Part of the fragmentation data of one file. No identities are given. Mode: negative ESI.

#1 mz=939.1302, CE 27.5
m/z Intensität
65.0033 0.039
83.0140 0.030
107.0140 0.103
121.0298 0.102
151.0038 0.453
178.9988 0.179
301.0355 1.000
302.0397 0.064
380.9924 0.909
381.9954 0.076

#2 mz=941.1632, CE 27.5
m/z Intensität
107.0140 0.059
121.0298 0.057
151.0038 0.270
178.9987 0.129
301.0354 1.000
302.0387 0.061
316.0223 0.066
463.0896 0.064
477.0674 0.603
478.0710 0.073

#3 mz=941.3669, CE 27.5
m/z Intensität
123.0089 0.081
125.0246 0.144
151.0040 0.059
168.0063 0.030
169.0144 0.144
211.0247 0.034
271.0467 0.038
301.0358 0.034
537.1981 1.000
538.2012 0.149

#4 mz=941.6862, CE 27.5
m/z Intensität
397.3126 0.016
407.3350 0.011
423.3271 0.017
425.3431 0.018
427.3568 0.010
469.3333 0.255
470.3365 0.039
471.3481 1.000
472.3515 0.145

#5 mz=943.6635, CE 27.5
m/z Intensität
225.0768 0.048
413.3431 0.018
441.3385 0.027
457.3325 1.000
458.3359 0.132
467.3173 0.018
471.3483 0.501
472.3509 0.055
485.3279 0.550
486.3309 0.068

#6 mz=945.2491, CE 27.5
m/z Intensität
120.9967 0.315
151.0036 0.051
243.0297 0.059
255.0298 0.172
271.0249 0.369
272.0291 0.031
300.0276 0.852
301.0341 0.212
433.0777 1.000
434.0808 0.103

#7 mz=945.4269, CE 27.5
m/z Intensität
111.0452 0.032
113.0247 0.049
165.0556 0.032
181.0872 0.148
183.0663 0.173
207.0663 0.085
225.0769 1.000
226.0802 0.047
279.1240 0.089
473.1432 0.157

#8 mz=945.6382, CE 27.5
m/z Intensität
135.0447 0.026
161.0249 0.034
179.0342 0.023
453.3377 1.000
454.3413 0.144
617.3856 0.121
618.3851 0.032
655.3409 0.054
656.3467 0.019
945.6373 0.281

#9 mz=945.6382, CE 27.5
m/z Intensität
66.0561 0.010
161.0247 0.015
209.2534 0.011
453.3374 0.592
454.3394 0.072
596.9867 0.012
617.3845 0.018
919.4274 0.014
945.6387 1.000

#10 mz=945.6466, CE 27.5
m/z Intensität
69.0100 0.013
71.0138 0.015
415.3218 0.181
416.3246 0.022
421.3157 0.012
459.3120 1.000
460.3152 0.123
467.3174 0.050
485.3291 0.164
486.3313 0.018

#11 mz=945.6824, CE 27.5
m/z Intensität
409.3115 0.039
421.3101 0.011
439.3221 0.056
441.3394 0.010
459.3125 0.012
473.3275 0.315
474.3307 0.043
485.3275 1.000
486.3316 0.121
517.3174 0.018

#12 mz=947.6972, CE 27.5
m/z Intensität
439.3264 0.011
440.3281 0.015
459.3132 0.023
473.3262 0.065
474.3299 0.054
475.3353 0.028
485.3277 0.087
486.3312 0.124
487.3445 1.000
488.3473 0.133

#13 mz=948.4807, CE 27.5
m/z Intensität
68.9139 0.139
97.0180 0.142
207.2471 0.135
229.1337 0.171
239.9470 0.144
471.3497 1.000
472.3517 0.717
473.3548 0.329
701.7854 0.163
777.2399 0.186

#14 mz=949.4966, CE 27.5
m/z Intensität
134.0375 0.032
162.0323 0.060
175.0402 0.035
241.0506 0.036
267.0662 0.040
269.0457 0.123
283.0615 0.092
284.0690 0.314
299.0926 1.000
300.0961 0.082

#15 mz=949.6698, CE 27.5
m/z Intensität
407.3347 0.013
455.3535 1.000
456.3569 0.113
949.6700 0.322

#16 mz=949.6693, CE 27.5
m/z Intensität
69.0002 0.027
455.3534 1.000
456.3568 0.125
949.6691 0.355

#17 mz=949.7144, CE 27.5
m/z Intensität
73.0295 0.048
84.0218 0.040
427.3224 0.028
459.3116 0.025
471.3114 0.307
472.3131 0.035
487.3450 0.018
488.3468 0.020
489.3604 1.000
490.3638 0.142

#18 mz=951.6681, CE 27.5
m/z Intensität
69.0345 0.019
96.9603 0.020
407.3333 0.035
413.3419 0.031
455.3163 0.019
457.3329 0.644
458.3358 0.118
471.3486 0.417
472.3551 0.047
951.6701 1.000

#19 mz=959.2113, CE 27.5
m/z Intensität
151.0036 0.055
178.9989 0.060
270.0177 0.049
271.0249 0.266
287.0197 0.143
316.0226 0.839
317.0295 0.189
463.0887 1.000
464.0911 0.100
495.1142 0.059

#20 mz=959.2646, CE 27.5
m/z Intensität
120.9967 0.210
151.0037 0.110
178.9987 0.054
243.0298 0.055
255.0299 0.156
271.0250 0.298
300.0278 0.638
301.0352 0.441
447.0936 1.000
448.0969 0.100

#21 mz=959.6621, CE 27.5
m/z Intensität
429.3380 0.016
473.3274 1.000
474.3310 0.125
485.3282 0.092
486.3325 0.013

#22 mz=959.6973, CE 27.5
m/z Intensität
69.0341 0.011
471.3479 1.000
472.3515 0.145

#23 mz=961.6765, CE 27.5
m/z Intensität
413.3446 0.022
457.3328 1.000
458.3361 0.165
459.3389 0.018
503.3441 0.021

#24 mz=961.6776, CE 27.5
m/z Intensität
73.0295 0.072
391.3000 0.010
429.3385 0.013
473.3274 1.000
474.3311 0.137
487.3447 0.035

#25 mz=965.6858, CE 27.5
m/z Intensität
393.3168 0.016
471.3482 0.936
472.3522 0.120
965.6851 1.000

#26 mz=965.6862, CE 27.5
m/z Intensität
69.0728 0.043
69.0770 0.021
471.3482 1.000
472.3524 0.114
965.6852 0.679

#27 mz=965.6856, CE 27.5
m/z Intensität
167.9460 0.011
185.0358 0.009
471.3486 0.185
472.3505 0.040
473.3642 0.010
707.6481 0.010
965.6852 1.000

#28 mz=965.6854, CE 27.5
m/z Intensität
393.3165 0.010
423.3284 0.014
452.3251 0.014
471.3484 0.977
472.3518 0.135
473.3567 0.019
965.6851 1.000

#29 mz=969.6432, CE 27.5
m/z Intensität
71.0132 0.021
73.0295 0.240
85.0294 0.022
391.3008 0.029
397.3117 0.027
399.3281 0.034
429.3391 0.043
473.3273 0.960
474.3310 0.158
969.6440 1.000

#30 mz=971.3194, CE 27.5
m/z Intensität
108.0218 0.276
125.0246 0.229
152.0116 0.146
168.0066 0.105
169.0144 0.350
211.0249 0.602
271.0460 1.000
331.0671 0.305
449.1089 0.215
521.2031 0.562

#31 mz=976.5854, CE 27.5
m/z Intensität
97.8534 0.889
114.9246 1.000
135.8536 0.795
246.0157 0.792
494.0728 0.844
523.4824 0.914
601.3134 0.923

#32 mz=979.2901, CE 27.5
m/z Intensität
79.9574 0.067
96.9602 1.000
125.0246 0.010
269.0816 0.017
299.0929 0.013
314.1155 0.016
439.1070 0.701
440.1106 0.069

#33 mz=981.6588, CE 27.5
m/z Intensität
160.0156 0.012
175.0392 0.010
471.3481 1.000
472.3512 0.113
663.3915 0.013
981.6602 0.345

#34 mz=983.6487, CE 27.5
m/z Intensität
277.2173 0.011
469.3326 1.000
470.3360 0.120

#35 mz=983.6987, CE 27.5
m/z Intensität
96.9604 0.017
405.3174 0.069
427.3576 0.013
451.3213 0.029
465.3376 0.408
466.3402 0.060
467.3511 0.038
471.3467 0.042
511.3433 1.000
512.3458 0.125

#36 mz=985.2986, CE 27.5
m/z Intensität
69.0244 0.090
108.0218 0.206
109.0297 0.093
152.0116 0.202
153.0196 0.053
255.0657 0.039
315.0823 0.090
569.1688 0.081
613.1564 1.000
614.1608 0.144

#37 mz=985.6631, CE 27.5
m/z Intensität
397.3110 0.022
407.3321 0.015
423.3274 0.030
425.3428 0.022
427.3591 0.015
471.3481 1.000
472.3516 0.119

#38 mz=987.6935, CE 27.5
m/z Intensität
413.3439 0.017
457.3328 1.000
458.3364 0.104
529.3541 0.108
530.3599 0.011

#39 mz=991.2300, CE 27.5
m/z Intensität
109.0296 0.173
135.0452 0.048
213.0558 0.038
241.0506 0.109
253.0503 0.042
265.0508 0.039
357.0770 0.042
375.0877 0.182
485.1245 1.000
486.1274 0.135

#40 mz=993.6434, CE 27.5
m/z Intensität
69.0340 0.038
395.3341 0.014
421.3113 0.035
423.3278 0.012
439.3217 0.055
441.3376 0.397
442.3399 0.044
485.3273 0.648
486.3311 0.083
993.6442 1.000

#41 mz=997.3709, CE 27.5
m/z Intensität
121.0296 0.132
135.0452 0.053
269.0819 0.085
284.1054 0.066
299.1293 0.083
343.1187 1.000
344.1219 0.084
491.1923 0.230
505.1720 0.545
506.1750 0.059

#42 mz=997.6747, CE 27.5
m/z Intensität
409.3115 0.029
487.3431 1.000
488.3468 0.098
997.6752 0.877

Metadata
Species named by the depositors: Callistemon rigidus
Acquired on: Q Exactive
Study: Reference metabolome of Callistemon rigidus, several tissues, redundant spectra removed
